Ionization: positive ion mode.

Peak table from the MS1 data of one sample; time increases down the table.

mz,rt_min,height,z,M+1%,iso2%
789.603,17.55,5.1e1,-,-,-
603.531,17.56,1.3e2,-,-,-
597.495,17.56,1.2e2,-,-,-
543.446,17.56,1.2e2,-,-,-
462.386,17.56,1.1e2,-,-,-
467.412,17.56,1.0e2,-,-,-
488.394,17.56,9.3e1,-,-,-
704.678,17.56,9.0e1,-,-,-
625.517,17.56,8.0e1,-,-,-
431.322,17.56,7.1e1,-,-,-
744.569,17.56,6.6e1,-,-,-
689.644,17.56,6.3e1,-,-,-
354.289,17.56,6.1e1,-,-,-
472.374,17.56,5.4e1,-,-,-
744.705,17.56,3.9e1,-,-,-
575.504,17.56,1.4e2,-,-,-
530.440,17.56,1.3e2,-,-,-
595.567,17.56,1.2e2,-,-,-
623.603,17.56,1.2e2,-,-,-
692.660,17.56,1.1e2,-,-,-
447.359,17.56,1.0e2,-,-,-
517.431,17.56,9.7e1,-,-,-
425.363,17.56,9.6e1,-,-,-
669.579,17.56,8.9e1,-,-,-
597.602,17.56,8.8e1,-,-,-
683.560,17.56,8.1e1,-,-,-
541.535,17.56,7.6e1,-,-,-
616.440,17.56,7.2e1,-,-,-
456.437,17.56,6.1e1,-,-,-
336.283,17.56,4.6e1,-,-,-
539.516,17.57,1.2e2,-,-,-
491.414,17.57,1.1e2,-,-,-
503.416,17.57,1.1e2,-,-,-
453.399,17.57,9.7e1,-,-,-
631.571,17.57,9.5e1,-,-,-
710.608,17.57,9.1e1,-,-,-
498.490,17.57,9.0e1,-,-,-
661.614,17.57,8.8e1,-,-,-
397.331,17.57,8.0e1,-,-,-
426.382,17.57,6.6e1,-,-,-
527.530,17.57,5.3e1,-,-,-
182.189,17.57,4.8e1,-,-,-
734.710,17.57,4.5e1,-,-,-
525.495,17.58,1.2e2,-,-,-
533.470,17.58,1.1e2,-,-,-
746.562,17.58,8.6e1,-,-,-
653.527,17.58,7.0e1,-,-,-
523.843,17.58,5.7e1,-,-,-
486.487,17.58,3.4e1,-,-,-
621.583,17.59,1.4e2,-,-,-
645.581,17.59,1.1e2,-,-,-
412.374,17.59,5.7e1,-,-,-
556.566,17.59,5.3e1,-,-,-
653.659,17.59,5.2e1,-,-,-
601.489,17.60,1.4e2,-,-,-
525.503,17.60,9.3e1,-,-,-
677.637,17.60,8.4e1,-,-,-
697.588,17.60,7.6e1,-,-,-
444.336,17.60,6.3e1,-,-,-
751.494,17.60,5.8e1,-,-,-
432.341,17.60,5.0e1,-,-,-
637.623,17.61,8.3e1,-,-,-
486.379,17.61,8.1e1,-,-,-
500.398,17.61,6.5e1,-,-,-
661.480,17.61,6.3e1,-,-,-
145.986,17.61,5.6e1,-,-,-
359.230,17.61,5.1e1,-,-,-
777.207,17.61,1.3e2,1,75,-
273.164,17.61,1.3e2,-,-,-
217.105,17.61,1.2e2,-,-,-
547.373,17.61,9.3e1,-,-,-
460.361,17.61,7.8e1,-,-,-
484.472,17.61,7.4e1,-,-,-
591.385,17.61,4.9e1,-,-,-
415.294,17.62,1.1e2,-,-,-
688.640,17.62,1.0e2,-,-,-
569.444,17.62,1.0e2,-,-,-
707.485,17.62,7.1e1,-,-,-
486.391,17.62,6.7e1,-,-,-
402.288,17.62,6.4e1,-,-,-
527.526,17.62,5.6e1,-,-,-
729.557,17.62,4.9e1,-,-,-
338.338,17.62,4.6e1,-,-,-
313.231,17.63,1.1e2,-,-,-
488.399,17.63,1.0e2,-,-,-
790.219,17.63,8.9e1,1,66,-
733.537,17.63,8.9e1,-,-,-
707.477,17.63,8.7e1,-,-,-
689.509,17.63,6.9e1,-,-,-
229.138,17.63,5.9e1,-,-,-
503.329,17.63,4.7e1,-,-,-
458.352,17.63,4.3e1,-,-,-
429.306,17.64,1.2e2,-,-,-
459.335,17.64,1.2e2,-,-,-
443.327,17.64,1.1e2,-,-,-
533.355,17.64,1.0e2,-,-,-
569.466,17.64,8.2e1,-,-,-
635.606,17.65,1.2e2,-,-,-
661.490,17.65,1.0e2,-,-,-
467.418,17.65,9.8e1,-,-,-
669.566,17.65,8.1e1,-,-,-
412.381,17.65,4.7e1,-,-,-
487.370,17.66,1.4e2,-,-,-
505.434,17.66,1.3e2,-,-,-
626.545,17.66,1.2e2,-,-,-
658.601,17.66,1.2e2,-,-,-
511.483,17.66,9.7e1,-,-,-
726.627,17.66,8.4e1,-,-,-
672.512,17.66,7.9e1,-,-,-
717.546,17.66,7.3e1,-,-,-
719.531,17.66,7.3e1,-,-,-
730.688,17.66,6.8e1,-,-,-
426.390,17.66,6.3e1,-,-,-
760.559,17.66,5.9e1,-,-,-
542.539,17.66,5.1e1,-,-,-
327.245,17.66,3.9e1,-,-,-
676.643,17.67,1.3e2,-,-,-
462.392,17.67,9.5e1,-,-,-
541.431,17.67,8.7e1,-,-,-
474.379,17.67,8.4e1,-,-,-
483.449,17.67,8.0e1,-,-,-
532.356,17.67,5.8e1,-,-,-
406.329,17.67,5.3e1,-,-,-
413.266,17.67,4.7e1,-,-,-
716.529,17.67,4.4e1,-,-,-
383.319,17.67,4.3e1,-,-,-
612.520,17.67,1.4e2,-,-,-
699.481,17.67,1.4e2,-,-,-
487.365,17.67,1.4e2,-,-,-
530.438,17.67,1.3e2,-,-,-
540.422,17.67,8.0e1,-,-,-
716.671,17.67,7.7e1,-,-,-
555.437,17.67,7.6e1,-,-,-
718.691,17.67,7.5e1,-,-,-
725.616,17.67,6.9e1,-,-,-
419.323,17.68,1.3e2,-,-,-
658.493,17.68,1.2e2,-,-,-
678.649,17.68,1.2e2,-,-,-
599.499,17.69,1.4e2,-,-,-
598.501,17.69,1.4e2,-,-,-
450.390,17.69,1.2e2,-,-,-
420.338,17.69,7.4e1,-,-,-
368.305,17.69,6.4e1,-,-,-
427.386,17.69,4.3e1,-,-,-
585.477,17.70,1.4e2,-,-,-
672.611,17.70,1.2e2,-,-,-
463.389,17.70,1.2e2,-,-,-
597.487,17.70,1.2e2,-,-,-
499.394,17.70,1.1e2,-,-,-
471.352,17.70,6.3e1,-,-,-
673.502,17.70,5.3e1,-,-,-
790.564,17.70,4.7e1,-,-,-
542.549,17.70,4.2e1,-,-,-
758.712,17.70,3.9e1,-,-,-
643.541,17.71,1.4e2,-,-,-
465.400,17.71,1.4e2,-,-,-
633.582,17.71,1.3e2,-,-,-
481.432,17.71,1.2e2,-,-,-
477.402,17.71,1.2e2,-,-,-
409.342,17.71,1.1e2,-,-,-
447.344,17.71,1.0e2,-,-,-
666.665,17.71,1.0e2,-,-,-
695.579,17.71,7.4e1,-,-,-
675.645,17.71,6.1e1,-,-,-
528.532,17.71,5.5e1,-,-,-
444.333,17.71,5.4e1,-,-,-
432.335,17.71,5.1e1,-,-,-
338.338,17.71,3.8e1,-,-,-
609.587,17.72,1.3e2,-,-,-
502.413,17.72,1.1e2,-,-,-
453.400,17.72,1.1e2,-,-,-
704.663,17.72,9.7e1,-,-,-
448.372,17.72,9.0e1,-,-,-
431.324,17.72,8.8e1,-,-,-
669.556,17.72,8.5e1,-,-,-
569.559,17.72,8.4e1,-,-,-
733.552,17.72,7.7e1,-,-,-
500.409,17.72,7.7e1,-,-,-
597.589,17.72,7.6e1,-,-,-
523.839,17.72,5.8e1,-,-,-
630.462,17.72,5.4e1,-,-,-
490.420,17.72,1.4e2,-,-,-
475.385,17.72,1.4e2,-,-,-
463.382,17.72,1.4e2,-,-,-
491.416,17.72,1.4e2,-,-,-
495.448,17.72,1.4e2,-,-,-
476.402,17.72,1.2e2,-,-,-
517.430,17.72,1.2e2,-,-,-
690.660,17.72,1.2e2,1,50,-
658.607,17.72,1.2e2,-,-,-
511.477,17.72,1.1e2,-,-,-
652.649,17.72,1.1e2,-,-,-
596.479,17.72,9.9e1,-,-,-
616.456,17.72,9.5e1,-,-,-
533.350,17.72,8.1e1,-,-,-
583.579,17.72,8.0e1,-,-,-
554.432,17.72,8.0e1,-,-,-
680.677,17.72,7.0e1,-,-,-
456.434,17.72,6.8e1,-,-,-
718.704,17.72,6.3e1,-,-,-
442.415,17.72,5.9e1,-,-,-
816.627,17.72,5.1e1,-,-,-
685.180,17.72,4.3e1,-,-,-
482.814,17.72,3.9e1,-,-,-
545.455,17.73,1.3e2,-,-,-
688.645,17.73,1.1e2,-,-,-
583.467,17.73,1.1e2,-,-,-
408.345,17.73,1.0e2,-,-,-
460.367,17.73,8.6e1,-,-,-
391.286,17.73,8.3e1,-,-,-
434.363,17.73,7.1e1,-,-,-
751.489,17.73,5.0e1,-,-,-
833.215,17.73,4.8e1,-,-,-
525.490,17.74,1.4e2,-,-,-
577.528,17.74,1.4e2,-,-,-
589.527,17.74,1.2e2,-,-,-
712.618,17.74,1.1e2,-,-,-
515.414,17.74,1.1e2,-,-,-
673.619,17.74,7.7e1,-,-,-
470.451,17.74,7.7e1,-,-,-
513.501,17.74,5.7e1,-,-,-
392.299,17.74,5.0e1,-,-,-
544.462,17.75,1.4e2,-,-,-
567.548,17.75,1.2e2,-,-,-
473.361,17.75,1.2e2,-,-,-
467.417,17.75,1.1e2,-,-,-
678.661,17.75,1.1e2,-,-,-
488.394,17.75,1.0e2,-,-,-
411.349,17.75,9.9e1,-,-,-
501.396,17.75,9.8e1,-,-,-
716.538,17.75,7.9e1,-,-,-
595.465,17.75,7.5e1,-,-,-
393.312,17.75,6.8e1,-,-,-
525.399,17.75,5.0e1,-,-,-
686.598,17.76,1.4e2,-,-,-
676.646,17.76,1.4e2,-,-,-
587.498,17.76,1.4e2,-,-,-
527.418,17.76,1.2e2,-,-,-
668.582,17.76,1.2e2,-,-,-
407.325,17.76,1.1e2,-,-,-
439.381,17.76,1.0e2,-,-,-
422.357,17.76,9.7e1,-,-,-
569.457,17.76,9.1e1,-,-,-
380.321,17.76,8.8e1,-,-,-
675.635,17.76,8.0e1,-,-,-
697.588,17.76,7.8e1,-,-,-
623.504,17.76,7.5e1,-,-,-
610.168,17.76,7.0e1,-,-,-
577.380,17.76,7.0e1,-,-,-
215.124,17.76,6.7e1,-,-,-
598.601,17.76,6.2e1,-,-,-
511.381,17.76,5.9e1,-,-,-
644.477,17.76,5.7e1,-,-,-
427.379,17.76,5.2e1,-,-,-
611.173,17.76,4.9e1,-,-,-
493.431,17.77,1.4e2,-,-,-
479.418,17.77,1.4e2,-,-,-
547.474,17.77,1.4e2,-,-,-
559.470,17.77,1.3e2,-,-,-
451.385,17.77,1.2e2,-,-,-
421.335,17.77,1.2e2,-,-,-
217.102,17.77,1.2e2,-,-,-
461.369,17.77,1.1e2,-,-,-
433.339,17.77,1.1e2,-,-,-
613.508,17.77,1.1e2,-,-,-
515.418,17.77,1.0e2,-,-,-
397.333,17.77,9.7e1,-,-,-
663.630,17.77,9.6e1,-,-,-
436.376,17.77,9.6e1,-,-,-
423.346,17.77,9.0e1,-,-,-
484.479,17.77,7.3e1,-,-,-
368.297,17.77,6.5e1,-,-,-
291.251,17.77,5.8e1,-,-,-
702.522,17.78,1.3e2,-,-,-
658.497,17.78,1.2e2,-,-,-
623.607,17.78,1.2e2,-,-,-
421.340,17.78,1.2e2,-,-,-
447.351,17.78,1.1e2,-,-,-
322.288,17.78,9.1e1,-,-,-
395.324,17.78,8.3e1,-,-,-
394.333,17.78,8.3e1,-,-,-
773.592,17.78,5.2e1,-,-,-
354.284,17.78,4.9e1,-,-,-
512.401,17.78,1.2e2,-,-,-
633.591,17.78,1.2e2,-,-,-
513.405,17.78,1.1e2,-,-,-
637.623,17.78,9.0e1,-,-,-
499.386,17.79,1.3e2,-,-,-
381.312,17.79,6.0e1,-,-,-
145.986,17.79,5.4e1,-,-,-
484.808,17.80,8.4e1,-,-,-
625.628,17.81,1.0e2,-,-,-
463.799,17.81,8.0e1,-,-,-
104.009,17.82,1.2e2,-,-,-
193.981,17.82,1.1e2,-,-,-
447.780,17.82,9.2e1,-,-,-
183.959,17.83,1.3e2,-,-,-
158.004,17.83,1.4e2,-,-,-
270.884,17.84,1.1e2,-,-,-
170.964,17.84,7.7e1,-,-,-
253.839,17.85,5.1e1,-,-,-
130.009,17.86,8.9e1,-,-,-
398.751,17.86,5.0e1,-,-,-
171.991,17.87,1.2e2,-,-,-
289.856,17.87,1.0e2,-,-,-
110.520,17.87,8.8e1,-,-,-
145.931,17.87,7.3e1,-,-,-
406.773,17.87,4.8e1,-,-,-
402.759,17.87,4.7e1,-,-,-
102.015,17.88,6.0e1,-,-,-
109.021,17.88,4.7e1,-,-,-
277.857,17.88,1.1e2,-,-,-
105.963,17.88,5.8e1,-,-,-
163.993,17.88,5.7e1,-,-,-
187.966,17.88,3.7e1,-,-,-
416.769,17.88,3.5e1,-,-,-
143.045,17.88,3.5e1,-,-,-
271.883,17.89,8.0e1,-,-,-
125.958,17.89,7.4e1,-,-,-
247.936,17.89,7.2e1,-,-,-
199.988,17.89,6.1e1,-,-,-
509.703,17.89,3.3e1,-,-,-
155.994,17.90,6.1e1,-,-,-
180.990,17.90,5.7e1,-,-,-
256.852,17.90,5.1e1,-,-,-
494.796,17.91,7.2e1,-,-,-
512.809,17.91,5.7e1,-,-,-
100.509,17.91,4.6e1,-,-,-
297.877,17.92,1.3e2,-,-,-
288.885,17.92,7.5e1,-,-,-
247.942,17.92,7.1e1,-,-,-
138.997,17.92,6.1e1,-,-,-
371.789,17.92,4.5e1,-,-,-
246.932,17.92,3.2e1,-,-,-
303.880,17.93,1.4e2,-,-,-
453.770,17.93,6.5e1,-,-,-
525.703,17.93,3.7e1,-,-,-
176.974,17.93,3.6e1,-,-,-
304.885,17.94,1.3e2,-,-,-
169.979,17.94,1.0e2,-,-,-
275.887,17.94,8.8e1,-,-,-
263.863,17.94,6.3e1,-,-,-
597.630,17.94,3.9e1,-,-,-
147.969,17.95,1.3e2,-,-,-
241.880,17.95,6.3e1,-,-,-
155.989,17.95,6.1e1,-,-,-
305.883,17.95,5.4e1,-,-,-
328.899,17.95,4.2e1,-,-,-
117.939,17.95,3.4e1,-,-,-
259.886,17.96,1.1e2,-,-,-
525.696,17.96,3.9e1,-,-,-
183.987,17.97,7.8e1,-,-,-
260.881,17.97,5.6e1,-,-,-
143.962,17.98,8.0e1,-,-,-
509.700,17.98,5.6e1,-,-,-
244.872,17.98,4.5e1,-,-,-
361.793,17.99,3.8e1,-,-,-
256.878,17.99,7.5e1,-,-,-
276.894,18.00,7.9e1,-,-,-
480.706,18.00,7.3e1,-,-,-
244.868,18.00,5.0e1,-,-,-
152.998,18.00,4.3e1,-,-,-
247.861,18.01,3.3e1,-,-,-
115.968,18.02,7.9e1,-,-,-
114.967,18.04,1.2e2,-,-,-
361.785,18.04,4.6e1,1,22,-
112.960,18.05,5.3e1,-,-,-
254.859,18.05,4.7e1,-,-,-
318.789,18.05,6.5e1,-,-,-
126.968,18.05,4.9e1,-,-,-
131.973,18.08,3.9e1,-,-,-
102.013,18.10,4.4e1,-,-,-
300.893,18.10,4.0e1,-,-,-
186.956,18.12,1.4e2,-,-,-
145.934,18.12,4.8e1,-,-,-
153.950,18.15,4.2e1,-,-,-
115.966,18.16,5.8e1,-,-,-
247.942,18.16,3.9e1,-,-,-
169.977,18.16,3.3e1,-,-,-
142.963,18.27,6.5e1,-,-,-
102.013,18.28,3.8e1,-,-,-
117.938,18.35,4.2e1,-,-,-
130.007,18.37,3.3e1,-,-,-
258.882,18.42,5.3e1,-,-,-
135.947,18.43,4.0e1,-,-,-
146.938,18.43,4.4e1,-,-,-
135.943,18.43,4.3e1,-,-,-
186.957,18.49,4.8e1,-,-,-
145.930,18.51,4.4e1,-,-,-
143.960,18.55,6.2e1,-,-,-
158.001,18.55,4.0e1,-,-,-
158.006,18.63,3.2e1,-,-,-
246.861,18.64,4.3e1,-,-,-
186.958,18.64,3.7e1,-,-,-
139.967,18.67,3.5e1,-,-,-
128.949,18.92,3.9e1,-,-,-
145.937,19.09,6.1e1,-,-,-
145.929,19.10,4.3e1,-,-,-
186.958,19.23,3.3e1,-,-,-
